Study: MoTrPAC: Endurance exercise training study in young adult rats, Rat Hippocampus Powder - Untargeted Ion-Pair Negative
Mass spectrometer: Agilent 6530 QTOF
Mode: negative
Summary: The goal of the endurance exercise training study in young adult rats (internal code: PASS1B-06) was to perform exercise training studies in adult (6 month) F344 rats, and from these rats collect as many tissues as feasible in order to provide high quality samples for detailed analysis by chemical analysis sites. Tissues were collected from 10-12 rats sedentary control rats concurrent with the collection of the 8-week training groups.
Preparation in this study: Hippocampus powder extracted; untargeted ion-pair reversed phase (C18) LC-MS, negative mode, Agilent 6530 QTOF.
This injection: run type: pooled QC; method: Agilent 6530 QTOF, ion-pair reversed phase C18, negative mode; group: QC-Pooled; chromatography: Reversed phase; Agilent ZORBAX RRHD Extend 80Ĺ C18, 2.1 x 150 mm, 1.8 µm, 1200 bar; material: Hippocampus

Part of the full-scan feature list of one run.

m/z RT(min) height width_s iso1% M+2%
603.042 4.88 1.5e3 17 - -
997.188 4.88 1.5e3 11 41 -
627.016 4.89 1.6e3 13 - -
660.053 4.89 1.1e3 13 - -
529.922 4.91 1.0e3 18 - -
429.950 4.91 1.0e3 26 - -
134.895 4.93 1.1e3 22 - -
651.108 4.93 1.0e3 8 - -
976.207 4.93 1.0e3 9 - -
118.926 4.94 1.6e3 15 - -
585.075 4.94 1.2e3 17 - -
217.003 4.96 1.5e3 42 - -
435.967 4.96 1.1e3 8 - -
159.940 4.98 1.0e3 14 - -
574.944 4.98 9.7e2 13 - -
141.017 4.99 1.2e3 41 - -
556.970 4.99 1.1e3 35 - -
531.924 5.06 1.1e3 22 - -
447.922 5.06 1.1e3 16 - -
132.924 5.06 1.0e3 9 - -
130.945 5.09 2.4e3 13 - -
529.927 5.11 1.5e3 23 - -
544.979 5.18 2.5e3 13 - -
560.993 5.18 1.1e3 17 - -
913.094 5.21 1.4e3 10 33 -
742.148 5.21 1.1e3 8 - -
891.113 5.23 3.1e3 10 30 -
543.021 5.23 1.8e3 8 - -
557.985 5.24 1.5e3 14 - -
545.980 5.26 1.2e3 11 - -
467.036 5.28 2.0e3 11 - -
558.993 5.28 1.2e3 12 - -
132.924 5.31 9.9e2 8 - -
333.059 5.38 2.7e3 5 - -
135.030 5.39 3.5e3 10 - -
241.012 5.46 1.4e3 9 - -
595.936 5.51 3.0e3 5 - -
449.975 5.51 2.1e3 6 - -
580.969 5.51 1.0e3 8 - -
435.959 5.52 3.9e3 8 26 -
546.876 5.52 1.0e3 5 - -
596.943 5.54 2.7e3 12 43 34
417.947 5.54 2.6e3 9 - -
469.036 5.54 1.5e3 6 - -
210.044 5.54 1.3e3 8 - -
465.065 5.56 3.7e3 6 - -
499.966 5.56 2.5e3 6 - -
517.976 5.56 1.9e3 4 - -
569.065 5.56 1.8e3 6 - -
696.969 5.56 1.5e3 6 45 -
728.913 5.56 1.0e3 5 - -
483.073 5.56 9.7e2 5 - -
189.004 5.57 2.4e3 11 - -
347.025 5.57 2.0e3 8 - -
401.953 5.57 1.1e3 12 - -
659.016 5.57 1.1e3 7 - -
117.020 5.59 1.6e3 7 - -
471.052 5.59 1.1e3 6 - -
89.025 5.59 1.1e3 9 - -
630.897 5.61 1.6e3 6 33 -
444.092 5.61 1.3e3 7 - -
563.020 5.61 1.2e3 9 - -
447.015 5.61 1.1e3 9 - -
792.942 5.61 1.1e3 14 - -
723.976 5.66 1.3e3 10 - -
895.983 5.66 1.1e3 9 - -
648.200 5.67 2.7e3 6 - -
59.015 5.67 1.6e3 18 - -
721.963 5.67 1.3e3 8 - -
647.136 5.67 1.2e3 11 - -
351.056 5.67 9.8e2 7 - -
112.989 5.69 3.0e3 5 - -
584.102 5.69 1.1e3 8 42 -
815.040 5.69 9.6e2 8 - -
326.111 5.71 3.9e3 6 15 -
99.009 5.71 2.8e3 9 - -
115.004 5.71 1.7e3 10 - -
141.018 5.71 1.3e3 11 - -
739.971 5.71 9.7e2 10 - -
738.202 5.72 2.9e3 7 39 -
462.033 5.72 2.5e3 8 - -
135.030 5.72 2.3e3 8 - -
645.122 5.72 2.0e3 10 29 -
699.037 5.72 1.5e3 9 - -
111.009 5.72 1.5e3 7 - -
399.941 5.72 1.1e3 7 - -
516.007 5.74 2.3e3 8 35 -
142.999 5.74 1.8e3 10 - -
422.927 5.74 1.8e3 19 - -
690.021 5.74 1.7e3 5 57 -
668.102 5.74 1.5e3 8 - -
1109.306 5.74 1.4e3 7 57 -
496.026 5.77 1.3e3 9 - -
196.029 5.81 1.3e3 8 - -
367.053 5.84 1.5e3 6 - -
147.030 5.86 3.4e3 10 - -
57.036 5.86 1.3e3 11 - -
639.187 5.87 4.3e3 5 - -
87.009 5.87 3.2e3 7 - -
522.107 5.87 2.6e3 4 - -
540.119 5.87 2.3e3 4 - -
554.046 5.87 1.8e3 4 - -
553.036 5.87 1.2e3 4 - -
853.196 5.87 1.1e3 4 - -
863.149 5.87 1.0e3 4 - -
102.976 5.89 2.4e3 7 - -
576.132 5.89 2.2e3 4 - -
966.000 5.89 2.1e3 6 - -
1135.333 5.89 1.8e3 7 66 -
330.079 5.89 1.1e3 4 - -
429.058 5.91 4.5e3 5 - -
1023.980 5.91 2.3e3 10 40 -
383.046 5.91 1.2e3 9 - -
310.203 5.91 1.1e3 4 - -
401.056 5.91 1.1e3 11 - -
298.024 5.92 4.4e3 5 - -
526.036 5.92 2.0e3 3 - -
722.988 5.94 3.6e3 4 - -
602.028 5.94 1.6e3 4 - -
897.980 5.94 1.2e3 8 - -
541.789 5.96 4.1e3 4 23 -
888.630 5.96 3.0e3 4 - -
443.812 5.96 2.1e3 5 - -
790.655 5.96 2.1e3 5 - -
414.859 5.96 2.0e3 5 - -
444.820 5.96 1.7e3 4 - -
820.966 5.96 1.6e3 6 - -
610.813 5.96 1.5e3 5 - -
708.789 5.96 1.1e3 3 - -
684.831 5.97 2.2e3 4 - -
512.836 5.97 2.0e3 5 - -
196.951 5.97 1.0e3 6 - -
618.162 5.99 4.4e3 5 16 -
412.882 5.99 3.7e3 11 - -
510.860 5.99 1.7e3 6 - -
608.838 5.99 1.6e3 5 - -
828.748 5.99 1.5e3 6 - -
688.069 5.99 1.3e3 4 - -
216.929 5.99 1.3e3 12 - -
526.825 6.01 4.7e3 12 - -
716.139 6.01 2.6e3 5 - -
428.848 6.01 2.5e3 11 - -
836.097 6.01 2.0e3 4 - -
388.066 6.01 1.8e3 5 - -
808.031 6.01 1.0e3 6 - -
314.906 6.02 3.4e3 9 - -
611.144 6.02 1.9e3 20 - -
934.073 6.02 1.4e3 5 - -
950.041 6.02 1.0e3 4 - -
728.794 6.04 1.9e3 8 - -
630.818 6.06 4.5e3 9 - -
532.841 6.06 4.5e3 11 - -
842.737 6.06 3.7e3 9 - -
132.901 6.06 1.5e3 6 - -
956.677 6.06 1.2e3 10 - -
137.892 6.06 1.1e3 13 - -
434.864 6.07 2.3e3 11 - -
750.777 6.07 2.1e3 9 - -
336.887 6.07 1.1e3 7 - -
646.785 6.09 3.0e3 10 - -
864.719 6.09 2.0e3 8 - -
124.991 6.11 1.8e3 6 - -
848.751 6.11 1.1e3 11 - -
548.809 6.11 1.1e3 9 - -
962.699 6.12 1.3e3 10 - -
766.741 6.12 1.1e3 8 - -
652.799 6.14 1.3e3 10 - -
906.812 6.17 1.4e3 6 - -
786.853 6.17 1.1e3 7 - -
476.958 6.19 3.2e3 9 - -
574.936 6.19 3.1e3 7 9 -
694.893 6.19 2.3e3 8 15 -
808.837 6.19 1.8e3 8 - -
688.878 6.19 1.8e3 5 - -
792.870 6.19 1.3e3 7 - -
590.904 6.19 1.2e3 7 - -
1068.865 6.19 1.2e3 10 - -
1090.849 6.19 1.1e3 14 - -
814.853 6.21 1.4e3 9 - -
957.969 6.22 4.4e3 25 - -
736.988 6.22 3.6e3 8 - -
856.947 6.22 3.0e3 13 31 -
1018.998 6.22 2.9e3 14 25 -
596.917 6.22 2.7e3 7 - -
135.895 6.22 2.4e3 9 - -
956.975 6.22 2.2e3 24 - -
357.001 6.22 2.0e3 6 - -
850.929 6.22 1.7e3 11 - -
970.889 6.22 1.7e3 11 27 -
1132.940 6.22 1.4e3 12 - -
378.981 6.22 1.3e3 7 - -
752.953 6.22 1.2e3 15 - -
758.971 6.24 3.5e3 13 18 -
541.034 6.24 3.2e3 14 24 -
921.022 6.24 3.2e3 12 29 -
779.082 6.24 2.7e3 6 31 -
1083.075 6.24 1.9e3 11 31 -
872.915 6.24 1.6e3 9 - -
976.905 6.24 1.6e3 13 - -
1138.958 6.24 1.3e3 9 - -
912.832 6.24 1.3e3 7 - -
153.869 6.24 1.2e3 11 - -
1061.093 6.26 4.7e3 8 28 13
899.039 6.26 2.1e3 12 36 -
878.929 6.26 1.9e3 14 - -
660.992 6.26 1.5e3 6 - -
1181.050 6.26 1.4e3 10 37 -
456.012 6.26 1.3e3 15 - -
1040.982 6.26 1.3e3 12 - -
915.007 6.26 1.2e3 10 - -
780.951 6.26 1.2e3 6 - -
992.870 6.26 1.1e3 7 - -
654.979 6.26 1.1e3 13 - -
1074.886 6.26 9.7e2 9 - -
1034.966 6.27 1.5e3 12 - -
155.866 6.27 1.1e3 12 - -
1012.982 6.32 1.4e3 13 - -
197.808 6.36 2.0e3 5 - -
195.812 6.36 1.8e3 4 - -
358.946 6.39 1.2e3 11 - -
489.041 6.47 1.2e3 9 - -
419.048 6.56 2.7e3 9 - -
549.062 6.56 1.8e3 9 - -
406.317 6.57 1.8e3 11 27 -
89.025 6.59 3.7e3 10 - -
531.063 6.61 1.5e3 7 - -
425.066 6.61 1.5e3 7 - -
201.038 6.61 1.4e3 5 - -
389.039 6.61 1.1e3 6 - -
116.929 6.64 1.8e3 5 - -
713.045 6.67 1.4e3 9 - -
744.988 6.67 1.3e3 8 - -
956.970 6.67 1.1e3 13 - -
589.031 6.67 9.7e2 5 - -
259.023 6.69 2.0e3 11 - -
484.959 6.69 1.9e3 9 - -
453.018 6.69 1.8e3 8 - -
461.047 6.69 1.6e3 11 - -
59.015 6.69 1.3e3 10 - -
776.932 6.69 1.2e3 10 - -
1126.967 6.69 1.2e3 7 - -
841.007 6.69 1.1e3 9 - -
723.006 6.69 1.1e3 7 - -
1028.992 6.69 1.0e3 6 - -
647.013 6.69 1.0e3 12 - -
907.036 6.69 1.0e3 9 - -
819.028 6.71 3.4e3 7 26 -
940.974 6.71 2.8e3 8 34 -
946.989 6.71 2.0e3 8 31 -
491.055 6.71 2.0e3 6 - -
1136.927 6.71 1.8e3 8 - -
866.939 6.71 1.6e3 11 - -
401.025 6.71 1.5e3 8 - -
1007.008 6.71 1.3e3 9 - -
570.280 6.71 1.1e3 8 - -
834.994 6.71 1.0e3 8 - -
1104.980 6.71 9.8e2 6 - -
797.045 6.72 4.4e3 5 17 -
634.992 6.72 4.3e3 7 - -
724.995 6.72 3.8e3 7 - -
918.991 6.72 3.7e3 7 20 -
1112.986 6.72 3.6e3 7 - -
991.040 6.72 3.1e3 6 - -
1016.966 6.72 3.0e3 7 45 -
746.978 6.72 2.9e3 8 - -
1038.950 6.72 2.9e3 8 - -
1075.034 6.72 2.6e3 5 - -
1194.995 6.72 2.6e3 5 - -
844.955 6.72 2.5e3 8 - -
822.971 6.72 2.2e3 7 - -
650.959 6.72 1.8e3 8 - -
1013.023 6.72 1.8e3 8 - -
666.058 6.72 1.8e3 5 - -
1185.036 6.72 1.7e3 6 43 -
574.965 6.72 1.6e3 8 - -
1188.977 6.72 1.6e3 5 - -
440.992 6.72 1.6e3 7 - -
570.953 6.72 1.5e3 7 - -
948.947 6.72 1.4e3 11 44 -
742.966 6.72 1.4e3 6 - -
678.954 6.72 1.4e3 6 - -
398.941 6.72 1.3e3 6 - -
341.003 6.72 1.2e3 8 - -
350.977 6.72 1.1e3 6 - -
1142.946 6.72 1.1e3 8 - -
494.047 6.72 1.0e3 5 - -
1108.975 6.72 1.0e3 5 - -
1036.957 6.72 9.9e2 7 - -
828.987 6.74 4.8e3 7 - -
472.063 6.74 4.6e3 6 21 -
552.984 6.74 4.5e3 7 - -
925.005 6.74 4.3e3 8 35 -
1022.983 6.74 4.0e3 7 - -
752.993 6.74 3.8e3 6 24 -
897.009 6.74 2.8e3 6 27 23
595.019 6.74 1.6e3 6 - -
1179.018 6.74 1.4e3 7 - -
492.982 6.74 1.2e3 7 - -
754.954 6.74 1.2e3 7 - -
938.976 6.74 1.2e3 9 - -
1130.954 6.74 1.1e3 5 - -
477.013 6.74 1.1e3 11 - -
862.925 6.74 1.1e3 4 - -
958.944 6.74 1.0e3 6 - -
78.960 6.76 2.8e3 12 - -
1118.998 6.76 2.2e3 7 - -
1134.966 6.76 1.7e3 9 - -
1120.958 6.76 1.6e3 6 - -
386.983 6.76 1.6e3 8 - -
768.960 6.76 1.1e3 8 - -
1037.933 6.76 1.1e3 13 - -
96.970 6.76 1.1e3 13 - -
490.970 6.76 1.0e3 6 - -
764.947 6.76 1.0e3 4 - -
656.974 6.77 3.1e3 10 18 -
850.970 6.77 2.9e3 8 25 -
672.943 6.77 1.7e3 8 - -
654.116 6.77 1.6e3 9 - -
1044.964 6.77 1.6e3 8 - -
1060.932 6.77 1.2e3 9 - -
694.925 6.77 1.1e3 9 - -
482.102 6.79 3.9e3 8 - -
872.950 6.79 1.6e3 9 - -
1051.946 6.79 1.5e3 15 - -
848.111 6.79 1.4e3 5 - -
389.096 6.81 1.8e3 4 - -
1076.036 6.81 1.7e3 5 - -
1023.984 6.81 1.2e3 9 - -
1023.132 6.82 4.7e3 5 - -
694.067 6.82 4.5e3 6 - -
1158.204 6.82 4.1e3 7 - -
1017.118 6.82 4.0e3 5 - -
844.098 6.82 3.8e3 6 - -
516.041 6.82 3.7e3 6 - -
995.135 6.82 3.5e3 6 - -
1099.122 6.82 3.5e3 7 - -
851.120 6.82 3.4e3 5 - -
770.063 6.82 2.6e3 8 - -
1039.101 6.82 2.6e3 6 - -
949.097 6.82 2.2e3 5 - -
1196.154 6.82 2.1e3 14 - -
921.097 6.82 2.1e3 13 - -
1084.167 6.82 1.8e3 13 - -
1192.139 6.82 1.7e3 12 - -
567.109 6.82 1.3e3 8 - -
865.069 6.82 1.0e3 7 - -
986.035 6.84 4.7e3 6 - -
943.080 6.84 2.2e3 4 - -
536.008 6.84 1.8e3 4 - -
964.911 6.84 1.4e3 11 - -
905.131 6.87 3.2e3 9 - -
986.188 6.87 3.0e3 8 46 -
1170.160 6.87 2.5e3 8 - -
1130.204 6.87 2.3e3 8 58 45
841.093 6.87 2.1e3 9 - -
831.133 6.87 1.9e3 12 - -
846.106 6.87 1.5e3 7 - -
691.063 6.87 1.4e3 13 - -
228.099 6.87 1.4e3 7 - -
827.123 6.87 1.1e3 12 - -
998.146 6.89 4.7e3 8 47 58
406.003 6.89 3.7e3 13 29 -
755.102 6.89 3.5e3 14 32 -
1114.238 6.89 3.3e3 7 59 -
749.087 6.89 3.2e3 11 45 -
1037.198 6.89 3.0e3 9 - -
498.103 6.89 2.9e3 7 - -
1040.203 6.89 2.5e3 10 68 -
191.020 6.89 2.3e3 9 - -
288.066 6.89 2.0e3 10 - -
666.077 6.89 1.8e3 8 - -
254.079 6.89 1.7e3 10 - -
805.140 6.89 1.6e3 11 - -
667.083 6.89 1.5e3 5 - -
325.990 6.89 1.5e3 15 - -
508.101 6.89 1.4e3 13 - -
942.132 6.89 1.4e3 9 - -
1104.237 6.89 1.3e3 10 - -
166.018 6.91 4.6e3 6 - -
404.051 6.91 4.2e3 14 - -
936.196 6.91 2.2e3 12 - -
1132.121 6.91 1.5e3 10 - -
1056.167 6.91 1.4e3 9 - -
1140.765 6.91 1.4e3 4 103 -
863.075 6.91 1.3e3 11 - -
1190.759 6.91 1.1e3 5 - -
747.134 6.92 3.6e3 7 29 -
612.064 6.92 3.2e3 8 - -
1098.181 6.92 2.7e3 8 44 39
730.112 6.92 2.4e3 15 - -
1092.167 6.92 2.3e3 8 54 49
1188.190 6.92 1.9e3 6 - -
1114.149 6.92 1.8e3 9 - -
963.114 6.92 1.8e3 10 - -
1059.182 6.92 1.4e3 9 - -
621.148 6.92 1.3e3 4 - -
59.014 6.92 1.1e3 6 - -
1175.178 6.92 9.8e2 7 - -
941.129 6.94 4.1e3 9 - -
903.094 6.94 3.9e3 11 37 -
